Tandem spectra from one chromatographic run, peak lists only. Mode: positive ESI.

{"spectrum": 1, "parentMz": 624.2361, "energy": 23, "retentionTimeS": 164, "peakList": [[580.1427,100],[295.1028,70],[369.1225,61],[103.8647,42],[70.8893,41],[167.0136,37],[180.1667,37],[139.8760,34]]}

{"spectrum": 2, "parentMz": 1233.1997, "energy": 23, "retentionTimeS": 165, "peakList": [[599.1160,100],[600.1193,39],[661.0862,15],[601.1194,7],[446.2836,5],[320.1871,5],[1157.4375,5],[429.1527,5],[336.3490,4]]}

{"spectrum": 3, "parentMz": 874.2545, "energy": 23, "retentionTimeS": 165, "peakList": [[857.2281,100],[193.0495,11],[599.1174,8],[813.2057,7],[281.1017,5],[857.1232,5],[769.1788,5],[858.2356,4],[600.1242,3],[385.0913,2],[591.4120,2],[429.1166,2],[380.6838,2],[195.1010,2]]}

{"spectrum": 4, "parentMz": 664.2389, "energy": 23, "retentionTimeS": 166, "peakList": [[577.1326,100],[113.0223,82],[193.0496,80],[314.2500,72],[479.6954,66],[162.8243,62],[81.8879,59],[188.1508,59],[123.8660,58],[280.9999,57]]}

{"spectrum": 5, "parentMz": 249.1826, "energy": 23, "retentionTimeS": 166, "peakList": [[249.1828,100],[204.0106,1],[153.0979,1],[123.0342,1],[52.0155,1],[171.8863,1]]}

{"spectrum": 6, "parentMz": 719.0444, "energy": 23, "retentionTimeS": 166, "peakList": [[600.1186,100],[599.1152,18],[142.9387,9],[435.3298,4]]}

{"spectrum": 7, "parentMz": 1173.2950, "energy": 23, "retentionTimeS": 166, "peakList": [[599.1152,100],[600.1193,33],[892.3742,6],[210.9098,5],[601.1252,5],[457.3292,5],[244.9535,5]]}

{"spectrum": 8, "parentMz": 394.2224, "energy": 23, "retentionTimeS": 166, "peakList": [[183.2199,100],[77.8987,93],[255.9081,89],[374.6579,88],[50.0529,85],[68.0448,85]]}

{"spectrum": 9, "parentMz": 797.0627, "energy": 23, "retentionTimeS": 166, "peakList": [[599.1157,100],[220.9345,47],[600.1197,10],[90.9766,8],[786.8450,6],[221.2617,5],[165.8520,5],[140.0849,5],[244.1202,5]]}

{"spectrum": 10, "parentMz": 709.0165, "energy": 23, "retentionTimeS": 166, "peakList": [[599.1152,100],[709.0148,38],[651.0589,11],[658.2830,4],[600.1162,4],[269.1920,4],[260.1608,4],[528.7415,3]]}

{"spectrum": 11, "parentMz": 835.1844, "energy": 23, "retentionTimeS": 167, "peakList": [[835.1841,100],[599.1176,1]]}

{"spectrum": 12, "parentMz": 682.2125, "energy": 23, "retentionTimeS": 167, "peakList": [[665.1868,100],[499.9128,25],[415.5775,25],[108.8305,24],[101.8164,23],[116.5011,23],[83.4556,23]]}

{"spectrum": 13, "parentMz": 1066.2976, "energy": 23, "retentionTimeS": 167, "peakList": [[1049.2714,100],[599.1155,31],[600.1190,10],[429.1183,8],[193.0499,6],[1050.2772,6],[385.0920,4],[1005.2460,4],[601.1235,3],[237.0755,3],[1041.4883,3],[276.0436,3],[927.3735,3],[136.9851,2],[163.1232,2],[446.1491,2],[1041.0436,2],[570.6812,2],[130.0453,2]]}

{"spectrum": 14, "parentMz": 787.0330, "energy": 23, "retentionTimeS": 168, "peakList": [[770.1794,100],[769.1759,79],[193.0495,42],[194.0529,6],[599.1155,6],[385.0922,5]]}

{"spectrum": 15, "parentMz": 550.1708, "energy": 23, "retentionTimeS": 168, "peakList": [[533.1472,100],[392.2988,51],[193.9101,48],[456.9910,43],[201.1730,43],[185.2083,43],[95.9647,37]]}

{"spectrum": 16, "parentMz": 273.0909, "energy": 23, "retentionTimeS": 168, "peakList": [[273.0910,100],[260.9906,1]]}

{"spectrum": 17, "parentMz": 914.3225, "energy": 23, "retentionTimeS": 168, "peakList": [[102.1277,100],[599.1151,18],[278.8933,6],[600.1178,4],[578.4091,3],[432.9172,3],[246.1661,3]]}

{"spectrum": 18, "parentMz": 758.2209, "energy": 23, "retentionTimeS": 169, "peakList": [[299.0615,100],[429.0892,74],[503.1071,58],[415.0369,50],[355.0701,48],[359.0279,42],[281.0507,33],[221.0849,20],[239.0951,18],[149.0452,14],[341.0189,13],[225.0437,10],[167.0557,10],[295.1049,9],[91.8800,6],[350.2374,6],[86.9238,5],[509.3510,5],[538.6290,5],[563.0637,5]]}

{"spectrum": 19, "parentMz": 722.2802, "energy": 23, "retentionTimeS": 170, "peakList": [[600.1190,100],[601.1215,17],[102.1280,14],[599.1166,14],[115.8358,13],[319.8033,12],[447.6853,12],[126.0053,11],[149.0238,11],[142.0922,11],[564.2685,11],[301.0596,11]]}

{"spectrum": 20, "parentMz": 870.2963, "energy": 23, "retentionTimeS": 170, "peakList": [[102.1276,100],[599.1164,31],[221.0922,8],[624.7022,7],[363.7736,7],[753.8616,7],[389.7542,7],[746.4359,7],[140.1736,6],[102.0259,6]]}

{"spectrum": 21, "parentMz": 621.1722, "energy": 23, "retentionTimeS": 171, "peakList": [[577.1338,100],[193.0496,57],[149.0234,18],[237.0757,11]]}

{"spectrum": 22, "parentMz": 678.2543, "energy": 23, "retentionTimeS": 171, "peakList": [[535.1134,100],[201.1716,95],[357.2728,95],[261.9571,95],[500.4367,83],[368.1536,83],[247.2503,83]]}

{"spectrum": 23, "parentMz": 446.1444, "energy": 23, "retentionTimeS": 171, "peakList": [[57.9059,100],[60.9830,81],[310.8514,79],[87.0052,64]]}

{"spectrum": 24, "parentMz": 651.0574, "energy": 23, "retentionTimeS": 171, "peakList": [[651.0566,100],[160.4289,2],[331.1364,2],[86.1726,2],[70.6029,2],[285.9402,2],[83.3235,2]]}

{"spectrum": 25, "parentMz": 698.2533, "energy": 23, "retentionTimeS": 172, "peakList": [[221.0844,100],[369.1236,99],[295.1039,57],[239.0950,50],[303.8734,48],[640.7003,47],[213.8747,47],[250.2714,46],[399.4437,46],[348.8404,42],[118.0965,42],[142.9984,41],[350.8449,39]]}

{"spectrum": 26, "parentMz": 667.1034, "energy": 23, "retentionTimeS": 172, "peakList": [[599.1154,100],[90.9767,19],[599.1711,9],[600.1137,9],[112.8521,6],[359.2519,6],[190.9457,6],[107.9826,6],[544.1278,5],[227.9313,5]]}

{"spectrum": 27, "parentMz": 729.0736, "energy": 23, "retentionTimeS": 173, "peakList": [[599.1157,100],[600.1193,2],[635.0860,2],[661.3754,2],[433.0973,2],[426.1577,2]]}

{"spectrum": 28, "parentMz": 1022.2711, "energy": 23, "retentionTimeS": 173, "peakList": [[1007.2510,100],[599.1152,20],[1006.2463,14],[193.0500,8],[600.1199,7],[429.1180,5],[385.0926,5],[194.0529,4],[386.0965,3],[601.1267,3],[577.1387,2],[200.9274,2],[188.2117,2],[1016.0933,2],[662.0175,2],[289.3588,2],[237.0760,2],[280.0291,2]]}

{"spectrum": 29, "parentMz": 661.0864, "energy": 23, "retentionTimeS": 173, "peakList": [[661.0861,100],[633.0895,2],[82.9449,2],[607.0725,1],[193.0495,1]]}

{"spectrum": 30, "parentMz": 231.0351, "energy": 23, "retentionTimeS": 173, "peakList": [[231.0349,100],[217.0194,86],[59.9268,17],[121.0237,17],[191.1154,16]]}

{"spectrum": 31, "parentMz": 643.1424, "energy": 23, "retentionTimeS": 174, "peakList": [[643.1415,100]]}

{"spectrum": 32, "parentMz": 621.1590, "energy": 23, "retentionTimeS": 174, "peakList": [[621.1597,100],[577.1339,13],[193.0496,7],[149.0233,2],[237.0755,1]]}

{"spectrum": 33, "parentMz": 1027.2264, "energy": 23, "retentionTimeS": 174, "peakList": [[1027.2263,100],[599.1161,8],[600.1190,2],[809.7621,1],[1010.2635,1],[601.1146,1],[507.8160,1],[133.9921,1],[382.8520,1],[114.0196,1],[391.4035,1],[110.8778,1],[397.0847,1],[116.8395,1]]}

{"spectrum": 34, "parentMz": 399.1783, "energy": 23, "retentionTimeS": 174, "peakList": [[399.1779,100],[198.1419,2],[83.9669,2]]}

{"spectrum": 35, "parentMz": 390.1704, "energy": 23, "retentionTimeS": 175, "peakList": [[268.0968,100],[71.9960,52],[306.0198,47],[355.6775,45],[68.9928,44],[150.9879,43],[92.8694,41],[74.9342,41]]}

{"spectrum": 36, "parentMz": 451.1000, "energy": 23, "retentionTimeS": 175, "peakList": [[451.0996,100],[93.0153,2],[338.1317,2],[90.0931,2],[96.9837,2]]}

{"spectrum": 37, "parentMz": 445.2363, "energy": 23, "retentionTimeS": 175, "peakList": [[445.2373,100],[341.0181,4],[359.0296,3],[254.1880,3]]}

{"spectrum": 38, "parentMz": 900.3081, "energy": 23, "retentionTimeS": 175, "peakList": [[599.1157,100],[600.1171,47],[608.5132,28],[611.7194,27],[550.6927,25],[244.1380,25],[235.1426,25],[157.0642,22]]}

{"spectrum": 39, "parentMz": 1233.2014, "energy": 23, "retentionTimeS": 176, "peakList": [[599.1149,100],[600.1208,31],[791.1595,11],[601.1202,8],[204.9488,5],[150.1794,5],[168.8025,5]]}

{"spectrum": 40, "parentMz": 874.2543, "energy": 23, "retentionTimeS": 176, "peakList": [[857.2279,100],[599.1169,12],[193.0497,11],[858.2293,7],[813.2052,7],[857.3273,6],[564.3151,4],[174.1596,4],[502.7397,4],[115.9002,4],[160.8629,4],[189.0899,4],[496.8913,4],[145.0306,3],[104.0120,3],[415.8645,3],[487.9442,3]]}

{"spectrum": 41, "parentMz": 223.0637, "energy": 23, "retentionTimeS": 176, "peakList": [[223.0636,100],[88.9185,9],[103.0559,9],[145.0654,8],[207.2033,7],[169.1605,7]]}

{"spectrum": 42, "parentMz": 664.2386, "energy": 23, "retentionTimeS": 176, "peakList": [[77.9716,100],[92.8801,89],[140.0660,87],[269.8879,83],[94.1000,81]]}

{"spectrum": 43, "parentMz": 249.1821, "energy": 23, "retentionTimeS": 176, "peakList": [[249.1829,100],[223.0233,2],[216.8544,2],[222.2153,2]]}

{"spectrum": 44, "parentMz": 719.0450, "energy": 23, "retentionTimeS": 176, "peakList": [[599.1154,100],[142.9386,5],[719.0460,3],[600.1228,2]]}

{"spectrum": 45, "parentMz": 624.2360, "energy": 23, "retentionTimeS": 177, "peakList": [[305.5836,100],[207.4736,97],[401.7772,96],[118.9090,94],[99.3115,93],[175.5994,93],[79.8018,89]]}

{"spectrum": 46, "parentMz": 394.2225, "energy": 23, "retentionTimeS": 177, "peakList": [[74.8794,100],[96.8707,88],[95.0742,83],[88.9348,79]]}

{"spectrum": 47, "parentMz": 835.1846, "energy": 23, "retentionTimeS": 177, "peakList": [[835.1843,100]]}

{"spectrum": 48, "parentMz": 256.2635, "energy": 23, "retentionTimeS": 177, "peakList": [[256.2635,100]]}

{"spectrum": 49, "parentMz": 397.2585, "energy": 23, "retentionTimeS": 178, "peakList": [[397.2549,100],[55.0491,93],[334.1142,88],[201.1090,82],[94.0779,82],[309.9426,77],[184.8702,74],[103.8801,73]]}

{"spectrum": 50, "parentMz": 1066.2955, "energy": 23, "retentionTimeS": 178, "peakList": [[1049.2711,100],[599.1146,34],[600.1214,10],[1050.2786,7],[429.1194,6],[1005.2325,6],[385.0917,6],[791.1567,6],[193.0500,4],[919.4405,4],[602.6995,4],[777.8831,4],[512.8822,3],[885.3224,3],[432.8206,3]]}

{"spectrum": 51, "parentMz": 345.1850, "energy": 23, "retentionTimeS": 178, "peakList": [[232.9285,100],[214.9187,96],[84.8697,84],[106.9714,84]]}

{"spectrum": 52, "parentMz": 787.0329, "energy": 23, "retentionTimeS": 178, "peakList": [[770.1795,100],[769.1761,67],[193.0496,38],[194.0529,6],[385.0919,5],[599.1164,4]]}

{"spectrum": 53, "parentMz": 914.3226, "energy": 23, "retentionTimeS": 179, "peakList": [[102.1277,100],[599.1135,18],[600.1201,9],[530.6132,5],[618.5816,4],[278.8944,4],[395.2293,4]]}

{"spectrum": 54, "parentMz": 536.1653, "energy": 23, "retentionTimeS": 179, "peakList": [[299.0616,100],[415.0381,72],[281.0517,61],[503.1068,49],[110.9448,32],[76.8927,27],[194.9778,26],[364.8159,26]]}

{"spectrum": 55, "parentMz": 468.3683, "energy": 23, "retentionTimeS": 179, "peakList": [[184.0730,100],[280.2631,57],[468.3680,51],[263.2367,26],[170.1174,22],[245.2270,17],[401.1234,13],[298.2748,12],[264.9971,11],[150.8930,10],[223.8891,10],[159.0842,9]]}

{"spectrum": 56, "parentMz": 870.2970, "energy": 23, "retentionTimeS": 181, "peakList": [[102.1277,100],[599.1157,24],[306.6798,12],[585.1801,12],[825.4084,10],[104.9042,10]]}

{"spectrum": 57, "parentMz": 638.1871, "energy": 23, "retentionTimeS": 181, "peakList": [[621.1593,100],[104.0984,9],[103.0696,8],[149.9596,7]]}

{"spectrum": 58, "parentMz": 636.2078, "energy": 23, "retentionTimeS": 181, "peakList": [[619.1797,100],[115.9679,7],[241.1227,6],[68.9133,6]]}

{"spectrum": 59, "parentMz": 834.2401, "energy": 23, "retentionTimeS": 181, "peakList": [[355.0697,100],[599.1163,79],[817.2170,46],[357.0686,43],[299.0617,39],[356.0701,35],[600.1221,33],[634.0109,29],[96.0537,25],[247.8092,24],[784.5118,23],[732.4606,23],[238.8535,22]]}

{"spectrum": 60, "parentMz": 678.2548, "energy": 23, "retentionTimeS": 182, "peakList": [[658.7396,100],[90.9346,86],[410.0897,79]]}

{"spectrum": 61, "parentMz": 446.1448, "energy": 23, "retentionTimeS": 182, "peakList": [[106.0062,100],[100.0554,99],[434.1796,93],[273.9529,92],[270.8727,88]]}

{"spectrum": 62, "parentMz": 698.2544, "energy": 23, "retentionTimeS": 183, "peakList": [[295.1040,100],[239.0957,71],[221.0851,70],[369.1230,67],[687.4005,41],[252.7271,39],[266.7814,39],[145.1171,37],[233.1897,37],[77.0487,33]]}

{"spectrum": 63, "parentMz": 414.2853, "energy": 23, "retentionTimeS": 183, "peakList": [[399.0004,100],[327.9480,78],[291.1480,77],[152.0011,71]]}

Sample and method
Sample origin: Homo sapiens
Mass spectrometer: Thermo Orbitrap Exploris 240
Strain: HFF-hTERT fibroblasts
Material: cultured fibroblast cells
Time: 24 hours post infection
Treatment: HCMV infection (TB40/E-GFP)
Run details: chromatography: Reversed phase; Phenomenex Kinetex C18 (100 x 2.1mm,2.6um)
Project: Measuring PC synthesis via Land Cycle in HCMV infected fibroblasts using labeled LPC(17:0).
